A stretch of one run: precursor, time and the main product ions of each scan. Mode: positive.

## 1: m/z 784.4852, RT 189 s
[193.088:8];
[245.133:8];
[284.090:9];
[309.191:8];
[353.212:9];
[499.194:9];
[529.319:11];
[545.186:11];
[609.755:8];
[620.935:8];
[632.352:9];
[736.237:8];
[767.459:27];
[784.496:100]

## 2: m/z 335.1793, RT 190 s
[106.987:8];
[119.075:8];
[149.058:17];
[150.060:11];
[151.080:8];
[152.066:8];
[201.123:13];
[242.149:8];
[251.125:10];
[257.117:9];
[277.148:8];
[283.157:10];
[333.178:11];
[335.183:100]

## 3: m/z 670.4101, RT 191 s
[131.118:10];
[173.128:18];
[201.122:10];
[229.153:26];
[230.158:7];
[242.148:26];
[314.207:13];
[339.202:7];
[357.209:17];
[414.271:9];
[442.265:69];
[443.271:27];
[539.320:8];
[670.414:100]

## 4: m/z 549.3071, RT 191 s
[110.069:5];
[167.095:7];
[185.164:8];
[195.087:7];
[213.156:7];
[223.148:5];
[228.135:4];
[269.162:8];
[326.180:4];
[337.104:17];
[338.102:5];
[365.134:4];
[547.174:4];
[549.306:100]

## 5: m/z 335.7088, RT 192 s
[149.056:55];
[173.127:70];
[199.070:55];
[201.124:81];
[229.153:100];
[230.156:46];
[279.177:57];
[300.146:57];
[314.211:48];
[317.158:45];
[319.225:81];
[327.193:61];
[333.153:46];
[333.202:66]

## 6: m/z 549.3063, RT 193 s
[149.058:7];
[181.050:15];
[186.085:13];
[199.063:8];
[337.103:100];
[338.109:17];
[338.159:8];
[339.102:9];
[365.136:12];
[366.137:7];
[546.305:8];
[546.753:7];
[547.151:7];
[549.307:27]

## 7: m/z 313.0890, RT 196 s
[95.088:8];
[105.032:55];
[149.058:100];
[149.129:9];
[150.060:12];
[151.038:32];
[155.074:8];
[193.154:8];
[228.098:8];
[272.039:8];
[283.121:10];
[295.075:14];
[297.176:9];
[311.143:19]

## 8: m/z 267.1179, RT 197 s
[99.044:5];
[101.056:5];
[129.068:5];
[147.119:3];
[171.117:5];
[177.132:5];
[199.039:4];
[207.142:3];
[213.131:4];
[231.097:3];
[231.135:5];
[249.148:7];
[265.141:17];
[267.119:100]

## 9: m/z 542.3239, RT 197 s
[129.101:25];
[143.117:15];
[165.085:17];
[171.110:16];
[177.090:13];
[207.102:16];
[208.099:12];
[225.112:18];
[337.108:13];
[370.242:13];
[505.214:16];
[519.016:13];
[536.654:34];
[542.323:100]

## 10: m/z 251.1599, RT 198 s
[115.050:8];
[119.080:5];
[125.094:5];
[137.064:5];
[148.048:5];
[171.088:5];
[187.079:6];
[188.062:5];
[189.089:5];
[205.094:5];
[216.020:5];
[229.111:5];
[249.143:7];
[251.160:100]

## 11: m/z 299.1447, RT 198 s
[103.073:8];
[147.116:8];
[155.102:9];
[177.092:21];
[183.100:7];
[193.104:9];
[195.060:8];
[203.037:8];
[203.144:9];
[205.117:9];
[257.245:9];
[263.163:9];
[279.159:10];
[299.145:100]

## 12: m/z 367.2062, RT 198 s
[123.040:4];
[155.060:5];
[167.069:5];
[225.117:5];
[251.123:24];
[252.130:5];
[290.158:5];
[291.156:5];
[293.136:4];
[309.165:22];
[319.075:4];
[365.134:100];
[365.192:21];
[367.207:52]

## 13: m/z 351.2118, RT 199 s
[97.063:2];
[195.049:4];
[196.239:3];
[215.150:3];
[235.093:3];
[259.132:3];
[285.184:4];
[285.684:3];
[309.168:3];
[333.203:6];
[349.024:3];
[349.163:7];
[349.197:10];
[351.212:100]

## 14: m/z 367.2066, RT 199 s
[121.067:4];
[143.109:4];
[185.115:5];
[195.096:8];
[235.131:5];
[243.100:6];
[247.173:4];
[251.122:34];
[252.130:6];
[263.103:4];
[309.165:11];
[365.134:100];
[365.191:25];
[367.207:77]

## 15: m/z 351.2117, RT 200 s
[163.134:4];
[178.078:4];
[181.052:4];
[181.115:4];
[235.092:6];
[236.094:5];
[267.146:4];
[275.180:5];
[296.094:5];
[321.092:6];
[333.204:9];
[349.157:10];
[349.194:17];
[351.211:100]

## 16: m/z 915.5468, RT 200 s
[155.087:11];
[171.111:12];
[173.092:20];
[183.110:11];
[198.089:12];
[199.104:11];
[213.156:12];
[253.103:11];
[272.161:19];
[301.156:11];
[386.230:11];
[677.970:12];
[789.985:15];
[915.550:100]

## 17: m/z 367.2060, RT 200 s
[163.078:4];
[219.135:7];
[243.095:4];
[249.128:5];
[251.123:22];
[291.158:5];
[307.181:5];
[309.164:8];
[310.172:6];
[331.183:7];
[348.223:5];
[365.136:100];
[365.191:22];
[367.206:63]

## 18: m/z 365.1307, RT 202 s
[149.094:4];
[167.068:5];
[168.108:5];
[191.153:4];
[197.832:3];
[222.141:3];
[236.106:4];
[251.122:8];
[291.156:4];
[291.193:4];
[309.166:4];
[349.194:7];
[363.173:7];
[365.135:100]

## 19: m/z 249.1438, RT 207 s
[91.054:4];
[111.045:4];
[119.088:4];
[135.076:4];
[149.100:4];
[155.035:4];
[173.062:6];
[195.082:5];
[203.147:4];
[216.109:4];
[218.047:4];
[243.048:6];
[247.137:6];
[249.145:100]

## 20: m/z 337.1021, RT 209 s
[133.069:3];
[139.115:3];
[165.127:3];
[166.080:3];
[167.130:3];
[179.101:5];
[202.106:3];
[209.084:3];
[259.091:3];
[306.213:4];
[307.122:4];
[335.150:4];
[335.182:16];
[337.102:100]

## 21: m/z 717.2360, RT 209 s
[110.068:15];
[121.084:16];
[129.100:40];
[131.045:15];
[133.085:14];
[181.049:100];
[182.049:21];
[183.110:16];
[199.058:28];
[233.081:18];
[288.210:16];
[343.101:54];
[371.220:14];
[635.375:15]

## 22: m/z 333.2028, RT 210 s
[105.032:35];
[106.034:10];
[125.096:11];
[129.066:13];
[149.058:100];
[150.061:19];
[154.066:11];
[166.075:11];
[219.136:8];
[231.138:19];
[279.171:9];
[297.184:40];
[315.194:46];
[331.185:9]

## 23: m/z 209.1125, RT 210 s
[91.052:23];
[105.033:20];
[105.068:27];
[121.103:42];
[133.100:75];
[134.103:21];
[135.078:22];
[136.084:25];
[137.094:100];
[149.060:40];
[149.131:42];
[151.112:24];
[173.132:27];
[191.143:30]

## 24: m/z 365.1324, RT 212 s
[149.056:3];
[165.089:2];
[182.107:2];
[183.093:2];
[195.099:3];
[262.121:3];
[296.195:2];
[307.153:2];
[308.161:3];
[309.209:3];
[349.205:3];
[359.107:2];
[363.177:4];
[365.134:100]

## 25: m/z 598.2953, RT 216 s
[124.998:10];
[166.061:5];
[167.073:8];
[184.072:76];
[185.077:6];
[227.126:5];
[265.081:4];
[315.193:6];
[337.108:8];
[389.163:6];
[587.038:4];
[595.335:7];
[596.355:7];
[598.297:100]

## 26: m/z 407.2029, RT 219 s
[183.052:11];
[227.125:19];
[249.108:12];
[251.120:21];
[252.141:11];
[263.193:12];
[265.048:13];
[309.162:18];
[315.813:12];
[373.179:30];
[389.144:13];
[405.128:13];
[405.182:40];
[407.202:100]

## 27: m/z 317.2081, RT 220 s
[105.032:45];
[107.053:10];
[115.057:8];
[136.074:9];
[149.058:100];
[149.097:14];
[150.060:19];
[172.109:9];
[177.087:28];
[211.043:9];
[223.173:8];
[281.182:9];
[315.164:13];
[317.211:9]

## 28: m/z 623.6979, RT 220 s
[129.099:6];
[185.162:12];
[189.122:6];
[198.127:7];
[207.077:9];
[211.143:21];
[212.143:5];
[238.111:6];
[256.113:6];
[307.207:6];
[425.240:8];
[512.281:6];
[524.318:6];
[623.701:100]

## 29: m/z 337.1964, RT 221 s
[155.102:22];
[164.980:15];
[165.126:16];
[195.118:15];
[231.132:13];
[238.114:13];
[239.139:20];
[240.143:13];
[281.177:19];
[297.118:13];
[299.189:18];
[317.213:26];
[335.183:36];
[337.197:100]

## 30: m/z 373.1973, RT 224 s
[129.070:8];
[141.052:8];
[147.048:8];
[153.085:7];
[167.072:7];
[177.124:7];
[214.142:8];
[223.890:9];
[302.135:8];
[310.129:7];
[323.133:7];
[339.175:8];
[355.185:8];
[373.195:100]

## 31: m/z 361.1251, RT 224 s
[105.032:24];
[106.035:8];
[135.044:7];
[147.079:7];
[149.095:11];
[163.074:100];
[164.076:8];
[183.099:7];
[193.094:7];
[323.224:6];
[325.207:8];
[329.100:6];
[330.105:6];
[340.196:6]

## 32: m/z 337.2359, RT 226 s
[109.062:15];
[117.075:17];
[120.079:15];
[121.099:16];
[137.027:15];
[179.143:16];
[217.117:16];
[248.095:16];
[259.173:17];
[259.196:15];
[301.212:70];
[317.213:16];
[319.228:15];
[335.180:100]

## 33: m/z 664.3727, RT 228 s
[131.084:24];
[187.105:20];
[211.145:28];
[215.103:20];
[298.163:19];
[335.179:17];
[337.203:15];
[351.172:20];
[365.135:22];
[366.127:15];
[369.208:16];
[425.238:22];
[658.382:19];
[664.375:100]

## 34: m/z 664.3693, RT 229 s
[119.086:17];
[126.061:17];
[133.096:15];
[171.111:19];
[184.076:16];
[209.080:20];
[211.145:17];
[343.186:16];
[351.210:35];
[365.134:28];
[439.181:15];
[471.267:18];
[486.191:18];
[664.372:100]

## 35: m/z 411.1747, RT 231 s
[105.032:2];
[160.990:3];
[178.999:5];
[197.011:2];
[217.082:100];
[218.085:13];
[219.088:2];
[223.078:10];
[224.079:2];
[225.077:2];
[232.084:3];
[305.056:2];
[311.122:7];
[312.123:2]

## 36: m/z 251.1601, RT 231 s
[101.064:7];
[105.032:5];
[109.060:6];
[115.076:5];
[123.041:6];
[127.112:5];
[128.058:5];
[139.115:6];
[175.016:6];
[193.815:6];
[222.113:7];
[233.147:17];
[249.144:19];
[251.160:100]

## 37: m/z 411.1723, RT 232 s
[209.112:9];
[217.082:100];
[218.084:9];
[231.116:12];
[245.141:10];
[251.163:11];
[305.064:9];
[355.210:10];
[373.218:13];
[374.225:11];
[375.245:12];
[377.222:9];
[409.182:15];
[409.260:14]

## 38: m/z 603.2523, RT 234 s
[141.092:7];
[193.130:8];
[228.138:8];
[261.106:31];
[280.176:10];
[329.197:9];
[365.135:100];
[365.190:13];
[366.138:35];
[367.208:9];
[405.496:7];
[417.215:7];
[486.248:7];
[586.337:8]

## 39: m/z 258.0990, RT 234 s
[95.086:8];
[105.032:40];
[105.065:9];
[107.084:10];
[163.074:100];
[164.078:26];
[207.138:8];
[217.077:11];
[217.985:9];
[236.084:7];
[239.127:50];
[240.130:22];
[243.116:7];
[253.062:8]

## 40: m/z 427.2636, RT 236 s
[151.071:7];
[205.141:6];
[227.123:8];
[233.055:9];
[249.100:8];
[324.135:13];
[325.130:6];
[377.239:9];
[383.156:6];
[389.236:7];
[395.152:8];
[408.653:6];
[425.246:12];
[427.264:100]

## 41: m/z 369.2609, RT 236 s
[109.102:9];
[147.113:13];
[160.083:8];
[171.096:9];
[229.141:15];
[259.206:9];
[277.213:12];
[305.156:9];
[318.184:9];
[351.174:10];
[351.250:23];
[367.136:9];
[367.208:100];
[369.260:12]

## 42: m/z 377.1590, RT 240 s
[105.032:11];
[160.989:6];
[163.070:4];
[179.001:6];
[185.113:4];
[215.026:4];
[249.103:5];
[255.052:4];
[258.100:100];
[259.100:7];
[295.083:10];
[299.184:4];
[313.095:9];
[359.250:5]

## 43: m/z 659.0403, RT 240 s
[120.079:10];
[143.116:13];
[171.111:8];
[183.148:7];
[185.088:6];
[211.144:6];
[237.127:8];
[298.172:7];
[299.179:5];
[310.215:6];
[421.222:5];
[425.239:7];
[653.359:6];
[659.042:100]

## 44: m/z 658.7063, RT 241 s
[120.079:9];
[129.101:5];
[143.115:9];
[171.111:13];
[183.148:7];
[185.091:4];
[211.141:9];
[215.102:5];
[237.121:7];
[258.142:5];
[298.176:8];
[425.238:11];
[512.274:6];
[658.706:100]

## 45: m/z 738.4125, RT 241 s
[91.052:21];
[120.079:23];
[143.118:26];
[171.112:23];
[183.116:23];
[183.147:27];
[237.123:25];
[263.161:23];
[306.185:21];
[419.253:20];
[658.706:94];
[659.041:100];
[659.378:91];
[659.710:38]

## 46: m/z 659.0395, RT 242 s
[143.115:6];
[157.096:5];
[171.111:12];
[211.144:4];
[245.148:5];
[258.144:3];
[298.173:3];
[344.198:4];
[365.136:4];
[425.231:4];
[457.276:4];
[653.034:7];
[653.377:5];
[659.042:100]

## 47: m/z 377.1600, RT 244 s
[105.031:4];
[160.990:3];
[179.001:6];
[191.058:2];
[197.010:5];
[197.081:3];
[206.085:2];
[258.100:100];
[259.100:4];
[261.123:2];
[277.075:7];
[295.083:12];
[296.085:2];
[313.092:3]

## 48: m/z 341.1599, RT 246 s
[105.032:46];
[127.112:9];
[133.100:8];
[135.076:9];
[163.074:100];
[164.078:15];
[291.197:18];
[307.193:12];
[309.203:15];
[311.054:9];
[321.168:16];
[327.215:12];
[339.110:10];
[339.219:8]

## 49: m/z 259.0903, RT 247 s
[106.037:5];
[109.101:6];
[131.106:5];
[139.068:5];
[142.081:5];
[151.106:6];
[153.125:6];
[163.073:10];
[164.078:12];
[182.026:6];
[225.142:5];
[241.140:5];
[250.072:6];
[259.092:100]

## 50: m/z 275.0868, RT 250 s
[91.054:4];
[105.032:4];
[113.055:4];
[125.092:4];
[163.079:4];
[179.897:4];
[181.118:7];
[191.104:6];
[203.144:4];
[224.156:4];
[235.069:4];
[244.128:6];
[267.143:4];
[275.089:100]

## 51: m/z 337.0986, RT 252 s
[105.071:76];
[119.084:73];
[124.120:79];
[164.100:85];
[188.076:70];
[190.085:73];
[211.026:70];
[211.090:85];
[213.160:70];
[227.084:70];
[257.094:79];
[264.233:85];
[293.207:100];
[335.177:100]

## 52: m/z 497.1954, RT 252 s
[105.069:15];
[115.051:14];
[137.055:11];
[157.096:10];
[259.092:51];
[260.092:14];
[261.108:100];
[262.107:19];
[340.127:10];
[437.180:14];
[445.292:10];
[495.212:11];
[495.253:10];
[497.199:85]

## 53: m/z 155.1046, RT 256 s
[95.049:4];
[95.082:8];
[96.087:4];
[99.050:7];
[109.066:5];
[109.100:100];
[110.104:13];
[113.962:4];
[116.057:4];
[119.086:12];
[127.981:4];
[137.095:25];
[153.124:4];
[155.107:11]

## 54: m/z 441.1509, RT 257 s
[151.073:19];
[219.086:15];
[264.070:14];
[322.118:18];
[334.119:20];
[352.084:14];
[352.130:100];
[353.134:20];
[393.134:23];
[405.134:28];
[406.132:23];
[411.140:16];
[423.142:18];
[441.149:21]

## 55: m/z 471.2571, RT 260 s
[153.092:10];
[171.101:7];
[209.113:16];
[227.125:28];
[228.131:6];
[233.075:8];
[245.135:6];
[261.108:23];
[283.154:10];
[345.191:11];
[363.202:33];
[364.206:7];
[453.248:22];
[471.258:100]

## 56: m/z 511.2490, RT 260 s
[183.069:20];
[201.079:28];
[211.130:11];
[219.089:21];
[237.100:25];
[267.157:10];
[327.180:23];
[345.192:55];
[346.199:13];
[363.204:74];
[364.212:14];
[386.222:10];
[489.311:24];
[511.251:100]

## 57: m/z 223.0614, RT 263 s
[118.999:27];
[123.121:21];
[135.025:29];
[135.081:21];
[151.025:27];
[175.981:30];
[191.001:28];
[203.113:22];
[207.032:100];
[207.138:27];
[208.032:40];
[209.011:36];
[210.986:24];
[223.064:34]

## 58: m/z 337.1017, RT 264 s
[97.063:4];
[106.039:4];
[137.096:4];
[181.121:5];
[197.003:4];
[209.093:4];
[250.107:4];
[276.191:4];
[282.137:5];
[289.193:4];
[300.191:4];
[320.173:4];
[335.185:13];
[337.103:100]

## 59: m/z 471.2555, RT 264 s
[163.109:13];
[191.105:12];
[209.118:14];
[227.125:21];
[233.078:20];
[245.132:14];
[261.111:36];
[283.151:16];
[297.118:12];
[434.299:13];
[439.227:17];
[453.247:29];
[469.269:18];
[471.255:100]

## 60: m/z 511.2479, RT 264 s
[116.060:8];
[135.083:12];
[195.140:8];
[247.133:12];
[325.170:10];
[357.191:8];
[381.112:8];
[391.180:10];
[473.254:9];
[477.314:14];
[495.224:8];
[509.276:11];
[509.312:10];
[511.253:100]

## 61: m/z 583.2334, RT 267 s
[128.060:22];
[143.086:13];
[155.112:9];
[159.116:10];
[183.122:16];
[268.152:9];
[284.263:10];
[365.126:10];
[567.318:10];
[581.213:10];
[581.300:11];
[581.314:15];
[581.362:27];
[583.236:100]

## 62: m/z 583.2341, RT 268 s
[117.066:13];
[145.097:10];
[201.126:13];
[293.220:10];
[337.097:13];
[365.129:10];
[464.194:11];
[520.501:10];
[579.342:11];
[580.335:10];
[581.303:23];
[581.340:23];
[581.372:21];
[583.234:100]

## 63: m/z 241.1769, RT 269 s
[105.032:55];
[106.037:8];
[107.084:9];
[121.097:8];
[123.081:10];
[125.096:15];
[143.105:10];
[149.094:8];
[163.073:100];
[164.079:29];
[195.093:6];
[213.110:10];
[214.049:6];
[227.054:6]

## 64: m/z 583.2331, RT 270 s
[95.084:5];
[121.062:6];
[128.060:5];
[202.131:5];
[211.090:6];
[223.129:5];
[240.119:7];
[267.157:9];
[523.215:8];
[533.315:6];
[567.352:5];
[580.349:8];
[581.359:8];
[583.234:100]

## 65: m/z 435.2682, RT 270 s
[95.056:5];
[105.032:6];
[117.064:7];
[155.112:6];
[171.112:6];
[225.090:7];
[243.061:5];
[245.137:12];
[276.128:7];
[314.170:5];
[319.171:9];
[399.240:6];
[433.253:19];
[435.270:100]

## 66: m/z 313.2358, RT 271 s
[105.032:38];
[107.088:11];
[111.081:9];
[139.115:9];
[141.129:11];
[149.059:100];
[150.065:16];
[163.075:15];
[195.143:7];
[277.215:8];
[278.220:9];
[295.224:26];
[296.912:7];
[306.185:7]

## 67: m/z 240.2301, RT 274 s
[91.052:1];
[105.032:12];
[109.099:2];
[113.013:1];
[149.057:1];
[149.131:1];
[152.999:1];
[163.074:21];
[164.079:4];
[183.173:1];
[184.089:1];
[204.089:1];
[221.109:1];
[240.231:100]

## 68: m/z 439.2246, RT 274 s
[105.069:9];
[127.112:7];
[133.014:7];
[211.095:12];
[217.154:10];
[240.233:8];
[243.126:8];
[292.152:9];
[352.170:9];
[387.246:7];
[436.275:9];
[437.220:15];
[437.260:19];
[439.228:100]

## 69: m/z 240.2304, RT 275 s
[105.032:8];
[106.035:1];
[110.848:1];
[113.057:1];
[160.119:1];
[163.074:17];
[164.075:2];
[181.145:1];
[183.087:1];
[183.172:3];
[216.096:1];
[238.084:1];
[238.157:1];
[240.231:100]

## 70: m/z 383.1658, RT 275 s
[121.099:21];
[133.097:8];
[197.008:8];
[207.097:8];
[261.139:8];
[285.187:9];
[293.206:9];
[311.191:8];
[323.146:25];
[366.226:9];
[381.184:16];
[381.222:13];
[381.261:11];
[383.166:100]

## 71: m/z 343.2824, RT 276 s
[91.055:1];
[95.084:1];
[100.068:1];
[105.032:4];
[106.035:1];
[163.074:23];
[164.074:3];
[166.134:1];
[194.128:1];
[240.231:100];
[240.284:2];
[241.234:17];
[242.237:1];
[309.206:1]

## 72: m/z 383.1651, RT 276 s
[121.103:15];
[122.104:10];
[123.081:12];
[133.097:9];
[149.109:10];
[215.124:10];
[291.189:10];
[323.148:30];
[323.202:9];
[331.232:10];
[351.218:12];
[381.193:13];
[381.249:20];
[383.165:100]

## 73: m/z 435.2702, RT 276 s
[110.036:7];
[227.127:13];
[228.129:14];
[229.145:9];
[239.143:7];
[245.132:15];
[262.220:7];
[273.153:7];
[295.151:7];
[399.236:19];
[400.236:15];
[433.107:7];
[433.247:16];
[435.271:100]

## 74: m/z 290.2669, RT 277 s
[106.084:9];
[175.071:3];
[185.078:3];
[187.068:2];
[197.131:2];
[213.088:3];
[232.030:2];
[253.176:4];
[254.247:4];
[272.256:5];
[278.140:2];
[288.020:2];
[288.288:100];
[290.267:12]

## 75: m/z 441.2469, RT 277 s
[95.084:9];
[189.092:11];
[209.119:9];
[245.082:9];
[249.108:9];
[285.187:9];
[286.165:9];
[305.170:9];
[315.188:9];
[405.268:10];
[406.225:10];
[425.257:11];
[439.230:100];
[441.253:17]

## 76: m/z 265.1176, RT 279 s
[101.061:9];
[107.042:9];
[135.081:15];
[141.009:12];
[161.099:13];
[183.104:11];
[185.013:12];
[229.089:20];
[229.123:14];
[238.090:12];
[247.131:14];
[250.123:14];
[257.062:13];
[265.119:100]

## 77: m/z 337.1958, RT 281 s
[110.102:12];
[189.127:13];
[193.124:17];
[223.089:14];
[252.237:15];
[281.265:14];
[299.280:23];
[301.205:13];
[316.285:16];
[317.289:20];
[335.179:18];
[335.219:63];
[335.296:28];
[337.197:100]

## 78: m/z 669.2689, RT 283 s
[105.066:6];
[121.066:8];
[125.092:7];
[167.083:7];
[183.113:12];
[207.060:6];
[261.175:6];
[279.159:7];
[280.262:12];
[316.285:14];
[353.197:7];
[462.790:8];
[667.332:9];
[669.271:100]

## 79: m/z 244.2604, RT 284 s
[105.032:7];
[106.035:6];
[117.017:7];
[145.085:7];
[147.111:7];
[155.069:7];
[167.145:7];
[186.137:6];
[187.109:7];
[191.098:6];
[197.989:8];
[199.056:15];
[210.063:7];
[244.262:100]

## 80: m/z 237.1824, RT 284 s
[105.033:58];
[106.036:14];
[107.082:10];
[120.045:9];
[125.092:9];
[127.111:23];
[133.101:20];
[151.108:25];
[153.085:12];
[163.074:100];
[190.083:10];
[194.103:10];
[203.110:9];
[237.181:17]

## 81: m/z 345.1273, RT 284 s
[105.033:6];
[163.073:12];
[164.077:3];
[173.112:1];
[177.090:2];
[207.077:1];
[209.123:1];
[223.091:1];
[240.228:1];
[287.128:1];
[289.176:1];
[291.193:1];
[309.139:1];
[345.129:100]

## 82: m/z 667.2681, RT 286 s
[133.099:25];
[141.066:34];
[155.104:22];
[169.101:21];
[272.251:24];
[345.128:100];
[349.198:20];
[475.246:20];
[528.243:23];
[587.302:26];
[628.355:24];
[645.349:22];
[649.301:40];
[664.379:21]

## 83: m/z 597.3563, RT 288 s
[128.085:8];
[163.072:9];
[171.106:8];
[202.058:8];
[217.149:9];
[221.132:12];
[254.247:11];
[272.251:11];
[307.189:11];
[407.248:8];
[440.282:8];
[562.365:9];
[595.337:17];
[597.358:100]

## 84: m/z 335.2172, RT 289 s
[105.033:6];
[137.097:3];
[149.058:14];
[150.060:12];
[229.201:4];
[236.137:4];
[240.159:4];
[247.138:4];
[261.169:4];
[298.277:5];
[299.213:4];
[317.210:7];
[333.200:12];
[335.218:100]

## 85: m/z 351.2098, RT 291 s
[125.076:9];
[133.099:11];
[139.104:9];
[163.147:9];
[165.075:10];
[182.926:10];
[237.100:10];
[261.166:10];
[272.106:9];
[293.244:9];
[313.169:9];
[315.191:10];
[349.199:22];
[351.212:100]

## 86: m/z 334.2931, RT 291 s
[105.032:23];
[113.095:10];
[149.057:72];
[150.062:16];
[207.117:7];
[224.045:6];
[279.189:8];
[279.228:8];
[280.265:8];
[281.249:11];
[298.272:7];
[316.283:32];
[317.284:17];
[334.293:100]

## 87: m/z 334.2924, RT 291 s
[105.031:25];
[109.099:6];
[137.057:8];
[142.081:7];
[149.059:100];
[150.063:25];
[151.060:9];
[279.233:12];
[298.271:17];
[299.271:9];
[316.284:33];
[317.287:18];
[332.316:35];
[334.293:87]

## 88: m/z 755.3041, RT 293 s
[128.058:9];
[153.067:9];
[181.099:8];
[193.105:8];
[195.112:8];
[253.153:9];
[304.277:8];
[347.218:9];
[365.139:9];
[444.103:9];
[455.195:8];
[515.227:8];
[565.325:8];
[755.308:100]

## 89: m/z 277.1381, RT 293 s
[105.069:9];
[125.061:18];
[126.045:9];
[129.071:11];
[133.101:16];
[137.132:9];
[159.114:9];
[165.094:9];
[179.107:12];
[183.099:9];
[261.095:9];
[261.184:11];
[275.084:14];
[277.139:100]

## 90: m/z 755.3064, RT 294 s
[117.067:9];
[125.056:6];
[131.082:9];
[161.094:8];
[167.082:9];
[169.102:5];
[195.112:6];
[211.116:6];
[253.153:5];
[365.125:7];
[366.148:5];
[395.181:8];
[515.222:5];
[755.307:100]

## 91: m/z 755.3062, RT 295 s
[99.038:7];
[141.069:7];
[149.094:7];
[167.086:9];
[168.088:10];
[171.105:7];
[195.117:13];
[253.157:9];
[395.186:9];
[455.203:9];
[462.110:7];
[696.281:8];
[753.306:9];
[755.310:100]

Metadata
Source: Homo sapiens
Mass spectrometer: maXis
Material: skin swab
Title: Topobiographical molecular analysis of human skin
